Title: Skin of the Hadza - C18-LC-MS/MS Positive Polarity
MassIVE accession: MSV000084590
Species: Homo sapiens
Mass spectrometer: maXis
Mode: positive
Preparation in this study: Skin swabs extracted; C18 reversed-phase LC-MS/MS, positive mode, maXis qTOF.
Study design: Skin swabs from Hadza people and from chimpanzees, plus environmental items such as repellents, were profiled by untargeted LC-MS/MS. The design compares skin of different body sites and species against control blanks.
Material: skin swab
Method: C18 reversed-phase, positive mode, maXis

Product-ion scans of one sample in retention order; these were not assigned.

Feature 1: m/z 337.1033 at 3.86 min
BIG PEAKS (> 20 %): 202.1062	206.0912	219.0646	229.9249	232.8889	276.6975	292.9358	296.8895	305.9883	335.1855	337.1034
MID-SIZE PEAKS (5–20 %): 200.9434	231.8312	240.0027	262.8657	265.9725	279.2466	296.1910

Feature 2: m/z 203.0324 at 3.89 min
BIG PEAKS (> 20 %): 97.9914	101.0597	134.0175	143.9929	144.9817	146.0105	159.9675	162.0083	162.9967	163.9372	163.9958	174.9504	178.9890	180.0153	182.0342	186.0693	197.0103
MID-SIZE PEAKS (5–20 %): 180.1533

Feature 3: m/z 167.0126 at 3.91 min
BIG PEAKS (> 20 %): 84.9606	98.9523	102.9706	108.0089	116.9648	124.0847	125.9580	125.9861	126.9820	143.9997	144.9579	147.9897	148.0526	149.9751	150.0868	153.0632	155.0621	164.9981

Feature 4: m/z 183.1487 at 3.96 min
BIG PEAKS (> 20 %): 97.9684	106.8756	113.9613	125.0294	137.1012	140.9480	141.9598	142.9639	143.9974	145.9292	150.9774	156.1376	159.9684	162.0163	164.9396	167.0067	171.1013	180.0145

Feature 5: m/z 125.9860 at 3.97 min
BIG PEAKS (> 20 %): 84.9602	90.9054	106.0406	106.9968	114.0227	115.0291	120.9765	124.0520

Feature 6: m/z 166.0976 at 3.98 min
BIG PEAKS (> 20 %): 97.9856	98.9583	124.0865	125.0559	125.9848	126.9708	147.0046	149.9699	150.0064	162.0110	166.0974
MID-SIZE PEAKS (5–20 %): 84.9553

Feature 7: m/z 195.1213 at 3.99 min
BIG PEAKS (> 20 %): 81.0663	82.9894	136.0727	140.9974	142.9803	161.0634	170.9734	185.0891
MID-SIZE PEAKS (5–20 %): 113.9399	192.1113

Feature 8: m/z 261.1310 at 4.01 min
BIG PEAKS (> 20 %): 261.1314
MID-SIZE PEAKS (5–20 %): 143.0350	143.9949	150.9797	155.0795	158.9935	162.9970	165.1080	180.0149	201.0393	202.1091	203.0344	205.0366	221.9906	236.9448	239.0274	244.0826	256.9649

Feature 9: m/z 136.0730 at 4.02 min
BIG PEAKS (> 20 %): 121.0310	121.0857	134.0243	136.0721
MID-SIZE PEAKS (5–20 %): 126.0448
SMALL PEAKS (≤ 5 %): 76.9192

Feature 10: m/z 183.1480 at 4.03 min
BIG PEAKS (> 20 %): 81.0697	97.9658	97.9894	113.9630	117.9406	131.9722	136.9494	141.9590	143.9922	156.1354	159.9709	160.9798	161.9677	162.0039	162.0385	164.9952	179.0182	183.1495

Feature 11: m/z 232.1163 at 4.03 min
BIG PEAKS (> 20 %): 87.0403	87.0589	119.0010	143.9969	154.9925	166.0107	166.9907	168.1978	172.0967	173.1012	190.9635	203.1161	214.9930	215.2671	228.0261	230.0149
MID-SIZE PEAKS (5–20 %): 155.0420	203.0963

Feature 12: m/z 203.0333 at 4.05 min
BIG PEAKS (> 20 %): 98.9857	101.9550	102.0895	130.0650	133.0042	139.1099	143.9966	144.1018	160.9847	162.0117	168.9824	178.9568	179.1191	179.9933	183.0116	183.9542
MID-SIZE PEAKS (5–20 %): 199.1571	200.9033

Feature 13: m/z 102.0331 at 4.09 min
BIG PEAKS (> 20 %): 79.0170	88.0230	97.0288	100.0353
MID-SIZE PEAKS (5–20 %): 79.9692	80.9429	82.9225	83.9613	88.0792	97.0982	98.0294	100.1049
SMALL PEAKS (≤ 5 %): 87.9985	90.1186

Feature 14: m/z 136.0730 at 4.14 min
BIG PEAKS (> 20 %): 98.9720	126.0449	136.0735
MID-SIZE PEAKS (5–20 %): 85.9586	91.0570

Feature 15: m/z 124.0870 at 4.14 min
BIG PEAKS (> 20 %): 124.0857
MID-SIZE PEAKS (5–20 %): 82.0232	82.0646	84.9570	88.0225	100.0330	105.0620	112.9170	121.0201

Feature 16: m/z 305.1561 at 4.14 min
BIG PEAKS (> 20 %): 162.0032	175.0767	186.0232	192.9497	199.1715	200.1042	220.0719	224.0329	288.1199	305.1587
MID-SIZE PEAKS (5–20 %): 153.0040	206.9881	224.0954	245.0461	246.8733	248.0868	281.0565	300.9107

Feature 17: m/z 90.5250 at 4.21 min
BIG PEAKS (> 20 %): 79.0174	79.5170	87.0014	88.0239	88.5233	90.5257
MID-SIZE PEAKS (5–20 %): 76.5135	88.4988

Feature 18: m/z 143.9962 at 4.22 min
BIG PEAKS (> 20 %): 84.9581	85.0284	102.9714	104.0083	114.0989	116.9839	122.0222	125.9876	126.0939	127.0871	132.0659	133.0708	143.9946

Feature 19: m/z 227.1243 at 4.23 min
BIG PEAKS (> 20 %): 109.0257	116.9667	123.0781	143.9898	162.0056	163.0017	180.1692	181.1633	198.1793	204.9308	216.0671	218.0267	227.1232
MID-SIZE PEAKS (5–20 %): 186.1858	220.8895

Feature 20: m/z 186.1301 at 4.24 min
BIG PEAKS (> 20 %): 102.9694	116.0075	117.0700	124.0860	125.0312	127.0871	128.9913	137.0518	141.9596	143.9954	145.1061	154.9702	163.1141	164.0568	165.9825	174.9950	181.9456	186.1323

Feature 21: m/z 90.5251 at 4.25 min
BIG PEAKS (> 20 %): 79.0011	79.0158	88.0228

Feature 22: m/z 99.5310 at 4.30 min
BIG PEAKS (> 20 %): 88.0218	91.0248	96.0079	97.0064	97.0296

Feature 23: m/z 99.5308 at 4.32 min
BIG PEAKS (> 20 %): 86.9997	88.0263	89.0384	96.0060	97.0298
MID-SIZE PEAKS (5–20 %): 79.0154

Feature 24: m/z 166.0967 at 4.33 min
BIG PEAKS (> 20 %): 84.9597	123.9688	124.0866	125.0937	125.9861	141.9736	143.9951	144.9627	150.0137	162.0074	166.0976
MID-SIZE PEAKS (5–20 %): 83.9412	96.0508	102.9675	115.9478	120.0859	136.0183	143.9710

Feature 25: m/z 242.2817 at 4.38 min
BIG PEAKS (> 20 %): 186.2236	242.2821
MID-SIZE PEAKS (5–20 %): 136.9284	142.1585	148.1683	149.0238	159.9672	183.0009	183.0412	184.2051	198.1344	202.9346	217.9941	218.0969
SMALL PEAKS (≤ 5 %): 239.0143

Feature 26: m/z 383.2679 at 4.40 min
BIG PEAKS (> 20 %): 192.1378	193.1409
MID-SIZE PEAKS (5–20 %): 119.0483

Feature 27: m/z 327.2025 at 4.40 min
BIG PEAKS (> 20 %): 136.0731	214.1191	215.1264
MID-SIZE PEAKS (5–20 %): 80.9499	95.0420	134.9997	162.0057	193.1458	231.1260	254.8779	265.9332	266.0596	270.0504	270.0863	275.1284	286.2835	304.8517	311.2935

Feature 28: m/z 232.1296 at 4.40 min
BIG PEAKS (> 20 %): 87.0485	97.9933	104.0394	106.0404	112.0819	149.9356	167.0051	171.8349	172.0953	173.0437	177.0261	197.0056	209.0297	212.1138	214.1207
MID-SIZE PEAKS (5–20 %): 172.1609	199.0957

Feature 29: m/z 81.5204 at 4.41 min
BIG PEAKS (> 20 %): 79.0181	79.4613	79.6635	79.7292

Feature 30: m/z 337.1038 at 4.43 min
BIG PEAKS (> 20 %): 126.9795	127.0714	176.0696	236.1063	272.9855	337.1024
MID-SIZE PEAKS (5–20 %): 157.0811	267.1014	271.9911	284.1176	285.1104	312.1181	317.0938	319.1577	319.9431	324.1604	335.1410	335.1719

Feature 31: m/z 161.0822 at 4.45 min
BIG PEAKS (> 20 %): 84.9607	97.9893	98.9857	108.0396	117.0505	125.9844	130.9417	133.0646	137.0540	138.9834	143.9974	145.0006	145.0772	151.9996	157.0386
MID-SIZE PEAKS (5–20 %): 152.9841
SMALL PEAKS (≤ 5 %): 131.8671

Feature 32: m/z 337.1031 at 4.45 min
BIG PEAKS (> 20 %): 198.8598	251.0514	267.0981	277.1070	282.0102	288.0553	308.8843	311.1247	335.1772	337.1040
MID-SIZE PEAKS (5–20 %): 184.0297	205.0701	290.0158	295.1031	308.9927	312.1320	315.2060	326.0459

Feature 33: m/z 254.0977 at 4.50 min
BIG PEAKS (> 20 %): 89.0585	90.0538	155.9586	171.9931	172.0977	173.1056	193.8971	214.0194	214.1177	232.1264	239.1464	254.1007
MID-SIZE PEAKS (5–20 %): 98.9853	133.0885	194.0522	219.1220	229.9867	230.9828

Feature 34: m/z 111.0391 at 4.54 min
BIG PEAKS (> 20 %): 83.0635	88.0240	97.0294	99.0169

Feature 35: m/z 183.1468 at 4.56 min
BIG PEAKS (> 20 %): 97.9723	97.9893	125.9822	128.1066	131.9708	139.0701	141.9593	141.9775	155.9642	156.1405	156.9763	159.9685	160.9696	160.9872	170.0541	178.9941	179.9956	183.1490

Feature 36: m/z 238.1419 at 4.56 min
BIG PEAKS (> 20 %): 119.9658	125.0333	137.0657	177.1078	178.1194	179.1311	180.1370	195.9686	201.0330	203.0139	203.9300	234.0638	238.1411
MID-SIZE PEAKS (5–20 %): 137.0959	160.9141	183.9084	196.9412	228.0499

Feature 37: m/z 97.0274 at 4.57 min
BIG PEAKS (> 20 %): 96.0077	96.9940	97.0253	97.0390	97.0606

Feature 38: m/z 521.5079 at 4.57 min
BIG PEAKS (> 20 %): 125.1311	159.1159	258.9598	277.1136	303.0523	313.0283	317.0512	318.8628	319.9430	331.1816	344.0953	382.2746	432.1157	470.5520	484.2047	492.8660	498.4968	507.4963

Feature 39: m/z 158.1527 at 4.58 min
BIG PEAKS (> 20 %): 98.9894	99.9293	102.0893	116.9878	158.1530

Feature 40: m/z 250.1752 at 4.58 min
BIG PEAKS (> 20 %): 136.0711	137.0770	159.1231	210.9535	229.0594	232.0790	250.1757
MID-SIZE PEAKS (5–20 %): 87.0456	121.0875	124.0789	128.0118	145.0218	166.0947	172.1394	173.0144	203.1183	211.0084	233.0485

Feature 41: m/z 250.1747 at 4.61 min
BIG PEAKS (> 20 %): 85.0996	149.0599	155.0910	156.9560	163.0239	175.0391	177.1127	193.0154	232.0842	250.1762
MID-SIZE PEAKS (5–20 %): 119.0483	123.0402	136.0710	137.0793	165.0483	169.9837	208.9599	209.9296

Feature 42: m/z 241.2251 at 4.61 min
BIG PEAKS (> 20 %): 101.0473	109.1021	114.0942	141.0863	155.0118	172.0950	186.2204	197.0000	205.9788	208.2076	215.0126	226.0990	241.2259
MID-SIZE PEAKS (5–20 %): 120.0287	179.1240	201.0127

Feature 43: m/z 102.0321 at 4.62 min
BIG PEAKS (> 20 %): 79.0158	82.0174	84.9557	88.0230	90.0162	91.0263	95.0300	97.0269

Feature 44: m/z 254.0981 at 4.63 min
BIG PEAKS (> 20 %): 88.0742	151.1006	158.0261	172.0958	172.1234	175.1130	181.0821	190.9845	196.0178	211.9389	212.0170	219.1101	231.0430	232.1292	233.0480	239.1424	254.0972
MID-SIZE PEAKS (5–20 %): 174.0800

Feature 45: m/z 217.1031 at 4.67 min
BIG PEAKS (> 20 %): 217.1025
MID-SIZE PEAKS (5–20 %): 129.9832	149.9814	153.0528	153.9716	158.0850	158.1526	159.9745	174.9657	177.9388	195.0010	199.0952	201.0327	204.0575	215.0129
SMALL PEAKS (≤ 5 %): 183.1244

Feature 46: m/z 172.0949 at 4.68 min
BIG PEAKS (> 20 %): 84.9585	90.9752	98.8768	102.9691	111.9406	112.0353	114.0911	126.1003	132.0039	140.9236	149.0164	149.9376	150.0123	151.0229	154.9575	155.1085	167.9474	172.0958

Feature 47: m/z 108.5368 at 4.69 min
BIG PEAKS (> 20 %): 96.0056	104.0168
MID-SIZE PEAKS (5–20 %): 98.0128

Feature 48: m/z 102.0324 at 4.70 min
BIG PEAKS (> 20 %): 79.0174	88.0230	97.0279
MID-SIZE PEAKS (5–20 %): 83.0160	84.9602	87.9101	88.0556	91.0245	97.9062	100.0370

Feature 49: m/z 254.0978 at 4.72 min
BIG PEAKS (> 20 %): 149.9883	172.0934	195.0032	239.1513	254.0981
MID-SIZE PEAKS (5–20 %): 87.0380	107.9421	117.9962	119.0698	157.0504	182.9840	190.0734	193.0461	207.1157	214.1153	226.0986	237.0900
SMALL PEAKS (≤ 5 %): 241.1976

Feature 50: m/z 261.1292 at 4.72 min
BIG PEAKS (> 20 %): 113.0566	113.0727	261.1306
MID-SIZE PEAKS (5–20 %): 88.9196	97.9928	145.0167	156.1423	160.9815	178.9348	185.0093	185.0742	192.1352	203.1009	205.1119	219.1219	220.9563	237.9633	239.0379

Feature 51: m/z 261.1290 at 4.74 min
BIG PEAKS (> 20 %): 261.1310
MID-SIZE PEAKS (5–20 %): 101.0553	114.0921	132.9304	143.9940	162.0048	192.0480	202.9879	203.9833	207.9494	217.0845	232.0690	235.0101	238.0311	238.9276
SMALL PEAKS (≤ 5 %): 109.9927	170.0147	189.1757

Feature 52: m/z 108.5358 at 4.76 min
BIG PEAKS (> 20 %): 91.5124	97.0289	97.5144	98.5114
MID-SIZE PEAKS (5–20 %): 96.0054	98.5467	104.3433

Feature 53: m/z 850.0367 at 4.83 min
BIG PEAKS (> 20 %): 246.9255	305.8582	316.9337	319.9423	438.3031	529.1512	592.0598	604.8658	605.0712	668.6156	695.7992	751.3226	761.6412	807.9922	808.0612	809.0047	822.4802	843.4987

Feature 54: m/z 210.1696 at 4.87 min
BIG PEAKS (> 20 %): 95.0843	97.9916	98.9577	100.0966	127.1225	130.0823	143.0080	149.0598	149.9374	155.0835	165.1414	169.9707	169.9888	175.0943	185.0528	190.9903	192.1709	205.0154

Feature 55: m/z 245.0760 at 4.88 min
BIG PEAKS (> 20 %): 172.0965	186.0125	245.0756
MID-SIZE PEAKS (5–20 %): 97.9968	101.0572	102.0630	119.0851	182.0332	186.9942	192.8935	205.0067	209.0287	209.1293	211.1236	216.0544	224.0347	230.0229	231.9568

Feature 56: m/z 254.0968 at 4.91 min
BIG PEAKS (> 20 %): 75.8745	87.0418	153.9713	156.9435	161.9822	170.9804	172.0938	173.0927	181.0743	196.0237	212.0115	214.1155	215.0621	219.1457	239.1484	248.9538	249.0825	254.0969

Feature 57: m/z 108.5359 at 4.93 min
BIG PEAKS (> 20 %): 88.0184	97.0268	98.0126	98.9854

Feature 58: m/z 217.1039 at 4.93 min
BIG PEAKS (> 20 %): 161.0625	176.0822	177.0862	217.1009
MID-SIZE PEAKS (5–20 %): 95.0843	98.9755	127.1135	136.0662	148.0131	175.1259	176.1086	187.9962	190.9601	196.0349	199.1622	207.0530	213.7492	215.0213

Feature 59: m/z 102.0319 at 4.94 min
BIG PEAKS (> 20 %): 79.0161	84.9578	88.0223	97.0292
MID-SIZE PEAKS (5–20 %): 89.0220	90.9997	98.0244	99.0072	100.0306	102.0350

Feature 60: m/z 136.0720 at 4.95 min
BIG PEAKS (> 20 %): 136.0716
MID-SIZE PEAKS (5–20 %): 116.9898	124.0499
